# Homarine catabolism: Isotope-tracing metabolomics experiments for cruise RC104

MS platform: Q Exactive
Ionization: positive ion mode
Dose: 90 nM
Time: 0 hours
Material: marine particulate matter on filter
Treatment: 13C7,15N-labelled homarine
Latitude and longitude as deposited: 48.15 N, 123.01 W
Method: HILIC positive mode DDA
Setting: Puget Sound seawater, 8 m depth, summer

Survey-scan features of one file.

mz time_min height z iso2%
123.672 11.51 7.4e3 - -
201.039 11.54 3.8e4 - -
129.066 11.54 2.7e4 - -
259.008 11.54 2.2e4 - -
185.026 11.54 2.0e4 - -
168.025 11.54 1.9e4 - -
179.054 11.54 1.8e4 - -
122.688 11.54 1.7e4 - -
288.035 11.54 1.5e4 - -
230.096 11.54 1.2e4 - -
246.022 11.54 1.2e4 - -
454.960 11.54 1.1e4 - -
308.990 11.54 1.0e4 - -
418.952 11.54 1.0e4 - -
164.612 11.54 9.8e3 - -
153.050 11.54 8.6e3 - -
359.138 11.54 8.6e3 - -
250.110 11.54 8.5e3 - -
102.128 11.56 3.5e4 - -
271.008 11.56 2.5e4 - -
138.027 11.56 2.4e4 - -
143.154 11.56 1.8e4 - -
234.069 11.56 1.8e4 - -
188.991 11.56 1.2e4 - -
394.006 11.56 1.1e4 - -
163.524 11.56 1.1e4 - -
138.055 11.56 1.0e4 - -
150.038 11.56 9.8e3 - -
188.092 11.56 7.6e3 - -
100.112 11.58 4.2e4 - -
211.043 11.58 2.5e4 - -
143.055 11.58 2.3e4 - -
178.082 11.58 1.0e4 - -
131.082 11.58 9.7e3 - -
86.097 11.58 6.6e3 - -
195.068 11.60 2.8e4 - -
282.118 11.60 1.7e4 - -
307.956 11.60 1.5e4 - -
83.038 11.60 1.4e4 - -
544.938 11.60 1.3e4 - -
74.531 11.60 1.1e4 - -
210.058 11.60 7.6e3 - -
374.962 11.60 7.4e3 - -
95.050 11.62 2.8e4 - -
102.536 11.62 1.7e4 - -
83.536 11.62 1.6e4 - -
396.394 11.62 1.2e4 - -
115.964 11.62 1.0e4 - -
198.128 11.62 9.9e3 - -
280.002 11.62 9.8e3 - -
256.976 11.62 7.5e3 - -
142.002 11.65 1.6e4 - -
123.015 11.65 1.0e4 - -
182.028 11.65 1.0e4 - -
167.043 11.65 9.5e3 - -
184.181 11.65 9.3e3 - -
500.948 11.65 8.9e3 - -
167.013 11.65 8.9e3 - -
415.981 11.65 8.4e3 - -
164.106 11.65 6.8e3 - -
158.154 11.65 6.5e3 - -
227.018 11.67 4.1e4 - -
226.021 11.67 3.9e4 - -
270.011 11.67 2.2e4 - -
542.940 11.67 2.0e4 - -
215.089 11.67 1.9e4 - -
142.048 11.67 1.8e4 - -
123.394 11.67 1.7e4 - -
503.911 11.67 1.7e4 1 -
110.027 11.67 1.5e4 - -
416.978 11.67 1.1e4 - -
200.007 11.67 1.0e4 - -
354.977 11.67 9.6e3 - -
181.163 11.67 8.6e3 - -
210.072 11.69 1.6e4 - -
498.950 11.69 1.6e4 - -
171.076 11.69 1.6e4 - -
80.050 11.69 1.4e4 - -
126.035 11.69 1.4e4 - -
74.033 11.69 1.2e4 - -
649.882 11.69 1.1e4 - -
152.093 11.69 9.5e3 - -
142.123 11.69 7.8e3 - -
183.160 11.72 2.2e4 - -
352.980 11.72 1.9e4 - -
204.087 11.72 1.3e4 - -
243.016 11.72 1.2e4 - -
275.071 11.72 1.2e4 - -
216.123 11.72 1.1e4 - -
647.883 11.72 1.1e4 - -
123.066 11.72 9.5e3 - -
103.087 11.72 9.5e3 - -
353.981 11.72 9.3e3 - -
236.953 11.72 9.0e3 - -
525.893 11.72 8.7e3 - -
98.985 11.72 7.5e3 - -
390.939 11.72 6.6e3 - -
225.984 11.74 9.5e3 - -
280.999 11.74 9.4e3 - -
99.988 11.74 8.8e3 - -
642.887 11.74 7.1e3 - -
437.996 11.76 4.2e4 - -
101.071 11.76 2.7e4 - -
501.913 11.76 2.0e4 - -
158.986 11.76 1.7e4 - -
102.536 11.76 1.6e4 - -
223.050 11.76 1.2e4 - -
558.917 11.76 1.0e4 - -
352.259 11.76 9.9e3 - -
409.984 11.76 9.4e3 - -
648.884 11.76 9.2e3 - -
217.107 11.76 9.1e3 - -
107.061 11.76 8.5e3 - -
315.998 11.76 8.3e3 - -
226.024 11.76 8.1e3 - -
329.964 11.76 8.1e3 - -
396.970 11.78 4.2e4 1 56
207.073 11.78 3.0e4 - -
148.073 11.78 1.5e4 - -
66.035 11.78 1.4e4 - -
497.918 11.78 1.2e4 - -
141.138 11.78 1.1e4 - -
145.934 11.78 1.0e4 - -
560.208 11.78 8.6e3 - -
304.993 11.78 7.2e3 - -
125.047 11.81 1.1e4 - -
158.981 11.81 9.7e3 - -
178.071 11.81 9.7e3 - -
128.071 11.81 9.2e3 - -
275.091 11.81 8.8e3 - -
240.985 11.81 8.2e3 - -
154.005 11.81 6.8e3 - -
151.035 11.83 3.5e4 - -
439.994 11.83 1.6e4 - -
143.040 11.83 8.3e3 - -
271.056 11.83 6.9e3 - -
414.980 11.85 2.2e4 - -
224.036 11.85 1.8e4 - -
266.123 11.85 1.5e4 - -
165.147 11.85 7.9e3 - -
279.001 11.88 1.9e4 - -
167.061 11.88 1.4e4 - -
498.915 11.88 8.6e3 - -
269.974 11.88 7.7e3 - -
224.987 11.88 7.5e3 - -
106.038 11.90 1.0e4 - -
345.941 11.90 1.0e4 - -
145.097 11.90 1.0e4 - -
87.056 11.90 8.9e3 - -
94.053 11.90 8.4e3 - -
309.954 11.90 8.0e3 - -
663.861 11.90 6.6e3 - -
88.040 11.93 3.2e4 - -
95.050 11.93 2.9e4 - -
99.531 11.93 1.3e4 - -
261.144 11.93 1.1e4 - -
222.057 11.93 8.8e3 - -
62.982 11.93 8.8e3 - -
138.055 11.93 8.4e3 - -
142.004 11.93 6.6e3 - -
133.061 11.95 4.7e4 - -
234.133 11.95 9.5e3 - -
392.287 11.95 9.4e3 - -
135.102 11.95 9.1e3 - -
512.894 11.95 8.7e3 - -
150.027 11.95 7.5e3 - -
111.541 11.95 7.0e3 - -
383.399 11.97 2.0e4 - -
319.113 11.97 2.0e4 - -
214.974 11.97 6.7e3 - -
239.985 12.00 3.2e4 - -
105.043 12.00 2.2e4 - -
159.017 12.00 2.2e4 - -
365.105 12.00 1.8e4 - -
77.039 12.00 8.1e3 - -
142.123 12.00 7.4e3 - -
230.248 12.00 6.8e3 - -
209.052 12.02 1.5e4 - -
365.092 12.02 1.5e4 - -
125.047 12.02 8.7e3 - -
223.050 12.02 8.5e3 - -
747.831 12.02 8.3e3 - -
127.039 12.02 8.1e3 - -
97.029 12.02 8.1e3 - -
210.058 12.02 6.6e3 - -
182.028 12.02 6.6e3 - -
197.972 12.02 6.6e3 - -
156.984 12.05 1.5e4 - -
336.326 12.05 7.7e3 - -
158.096 12.05 7.6e3 - -
303.959 12.07 9.9e3 - -
273.126 12.07 8.3e3 - -
348.070 12.09 2.5e4 - -
143.040 12.09 8.4e3 - -
390.939 12.09 8.1e3 - -
480.939 12.09 7.3e3 - -
499.951 12.09 6.9e3 - -
106.053 12.12 1.2e4 - -
123.055 12.12 1.2e4 - -
141.022 12.12 7.7e3 - -
136.062 12.14 2.7e4 - -
279.059 12.14 1.2e4 - -
123.394 12.14 1.1e4 - -
99.056 12.14 1.1e4 - -
190.071 12.14 1.0e4 - -
284.197 12.16 1.7e4 - -
210.072 12.16 1.3e4 - -
198.012 12.16 1.0e4 - -
162.984 12.16 9.4e3 - -
69.034 12.16 8.6e3 - -
82.053 12.16 7.5e3 - -
243.207 12.16 7.2e3 - -
123.015 12.18 9.1e3 - -
171.185 12.18 8.5e3 - -
117.066 12.21 1.4e4 - -
114.111 12.21 8.3e3 - -
95.050 12.23 3.3e4 - -
171.076 12.23 2.0e4 - -
238.052 12.23 1.4e4 - -
244.202 12.23 8.4e3 - -
524.966 12.23 7.8e3 - -
242.996 12.23 6.6e3 - -
180.062 12.25 4.7e4 1 20
229.067 12.25 1.8e4 - -
291.029 12.25 1.7e4 - -
131.047 12.25 1.3e4 - -
307.006 12.25 1.2e4 - -
132.065 12.25 9.8e3 - -
135.067 12.25 9.0e3 - -
85.029 12.25 8.5e3 - -
153.071 12.25 7.9e3 - -
227.034 12.28 3.8e4 - -
292.063 12.28 3.2e4 - -
233.038 12.28 3.2e4 - -
308.040 12.28 2.5e4 - -
317.083 12.28 1.2e4 - -
206.077 12.28 1.1e4 - -
131.082 12.28 9.9e3 - -
152.074 12.28 8.0e3 - -
154.074 12.30 2.8e4 - -
336.052 12.30 1.5e4 - -
68.050 12.30 1.1e4 - -
203.114 12.30 7.8e3 - -
165.147 12.33 1.1e4 - -
175.123 12.33 9.7e3 - -
221.088 12.33 6.7e3 - -
151.070 12.35 9.2e3 - -
153.051 12.35 8.2e3 - -
454.960 12.35 7.2e3 - -
187.126 12.35 7.2e3 - -
95.050 12.37 3.1e4 - -
83.016 12.37 3.0e4 - -
382.065 12.37 1.2e4 - -
212.057 12.37 1.2e4 - -
294.060 12.37 1.2e4 - -
350.053 12.37 1.1e4 - -
127.087 12.37 9.2e3 - -
188.067 12.37 8.2e3 - -
146.137 12.37 7.3e3 - -
249.016 12.37 7.3e3 - -
89.071 12.40 1.7e4 - -
144.052 12.40 1.6e4 - -
118.061 12.40 1.1e4 - -
186.028 12.40 9.4e3 - -
359.138 12.40 8.8e3 - -
327.037 12.40 7.9e3 - -
416.978 12.40 7.5e3 - -
111.541 12.40 7.0e3 - -
243.016 12.40 7.0e3 - -
196.039 12.40 6.7e3 - -
268.060 12.42 1.0e4 - -
357.026 12.44 2.3e4 - -
359.024 12.44 1.0e4 - -
293.063 12.44 8.9e3 - -
240.142 12.44 7.7e3 - -
95.050 12.47 4.2e4 - -
159.017 12.47 1.4e4 - -
144.065 12.47 1.4e4 - -
219.097 12.47 1.1e4 - -
352.259 12.47 1.1e4 - -
88.058 12.47 8.8e3 - -
186.961 12.47 7.7e3 - -
512.895 12.47 7.2e3 - -
336.096 12.49 3.7e4 - -
522.203 12.49 2.4e4 - -
261.108 12.49 2.1e4 - -
145.934 12.49 9.4e3 - -
312.016 12.49 9.2e3 - -
147.008 12.49 8.9e3 - -
309.954 12.49 8.5e3 - -
158.154 12.49 8.1e3 - -
142.123 12.49 8.1e3 - -
499.951 12.49 8.1e3 - -
164.612 12.49 7.1e3 - -
162.076 12.51 4.1e4 - -
113.071 12.51 1.3e4 - -
145.061 12.51 1.1e4 - -
168.050 12.51 1.1e4 - -
336.326 12.51 8.5e3 - -
140.067 12.54 2.1e4 - -
123.394 12.54 1.3e4 - -
77.039 12.54 9.6e3 - -
415.981 12.54 8.3e3 - -
341.039 12.54 7.6e3 - -
269.974 12.54 7.0e3 - -
157.979 12.56 2.8e4 - -
86.097 12.56 1.2e4 - -
329.964 12.56 8.6e3 - -
649.881 12.56 7.8e3 - -
220.919 12.56 7.4e3 - -
95.050 12.58 3.5e4 - -
168.078 12.58 1.2e4 - -
304.993 12.58 9.2e3 - -
183.033 12.58 7.5e3 - -
117.102 12.58 7.4e3 - -
124.004 12.60 2.6e4 - -
115.060 12.60 1.5e4 - -
394.006 12.60 7.8e3 - -
63.064 12.60 7.7e3 - -
222.057 12.60 7.7e3 - -
123.007 12.63 2.5e4 - -
254.999 12.63 1.2e4 - -
134.096 12.63 8.0e3 - -
375.116 12.63 7.2e3 - -
205.118 12.63 7.1e3 - -
132.966 12.63 7.0e3 - -
226.022 12.65 2.1e4 - -
225.207 12.65 2.0e4 - -
243.016 12.65 9.0e3 - -
112.051 12.65 8.9e3 - -
216.005 12.65 7.2e3 - -
315.004 12.67 1.1e4 - -
663.861 12.67 9.7e3 - -
434.929 12.67 8.7e3 - -
241.023 12.67 8.4e3 - -
210.058 12.67 8.3e3 - -
500.948 12.67 7.9e3 - -
294.979 12.67 6.8e3 - -
265.080 12.70 1.9e4 - -
524.896 12.70 1.1e4 - -
301.952 12.70 8.5e3 - -
89.060 12.70 7.6e3 - -
295.977 12.70 7.2e3 - -
267.976 12.72 2.5e4 - -
159.017 12.72 1.3e4 - -
167.043 12.72 1.1e4 - -
384.403 12.72 9.4e3 - -
138.055 12.72 9.0e3 - -
188.923 12.72 8.5e3 - -
129.066 12.72 8.3e3 - -
88.113 12.72 7.5e3 - -
330.975 12.72 6.7e3 - -
324.968 12.72 6.6e3 - -
195.974 12.75 3.9e4 - -
96.045 12.75 8.7e3 - -
123.100 12.77 3.4e4 - -
684.255 12.77 1.4e4 - -
238.067 12.77 1.0e4 - -
290.269 12.77 9.2e3 - -
120.102 12.77 8.0e3 - -
454.960 12.77 7.7e3 - -
197.972 12.77 7.6e3 - -
521.147 12.77 7.1e3 - -
236.953 12.79 8.3e3 - -
382.958 12.79 7.3e3 - -
344.955 12.79 7.3e3 - -
180.109 12.79 7.0e3 - -
137.980 12.82 1.5e4 - -
123.065 12.82 9.7e3 - -
219.047 12.82 8.1e3 - -
846.306 12.82 7.6e3 - -
261.946 12.82 7.5e3 - -
164.612 12.82 7.2e3 - -
261.143 12.82 7.2e3 - -
197.041 12.84 1.2e4 - -
201.001 12.87 1.1e4 - -
123.055 12.87 1.0e4 - -
187.126 12.87 8.5e3 - -
200.045 12.87 7.5e3 - -
163.033 12.89 3.9e4 1 15
134.118 12.89 1.8e4 - -
123.015 12.89 1.0e4 - -
236.113 12.89 9.7e3 - -
171.185 12.89 7.8e3 - -
283.954 12.89 6.9e3 - -
147.076 12.89 6.7e3 - -
434.186 12.92 2.4e4 - -
141.138 12.92 6.9e3 - -
319.115 12.94 9.2e3 - -
500.948 12.94 7.4e3 - -
286.985 12.94 6.9e3 - -
122.688 12.96 1.6e4 - -
368.957 12.96 1.2e4 - -
68.050 12.96 9.7e3 - -
319.114 12.96 8.8e3 - -
206.934 12.96 8.0e3 - -
183.078 12.96 7.1e3 - -
301.952 12.96 6.7e3 - -
73.532 12.99 4.8e4 - -
186.036 12.99 1.1e4 - -
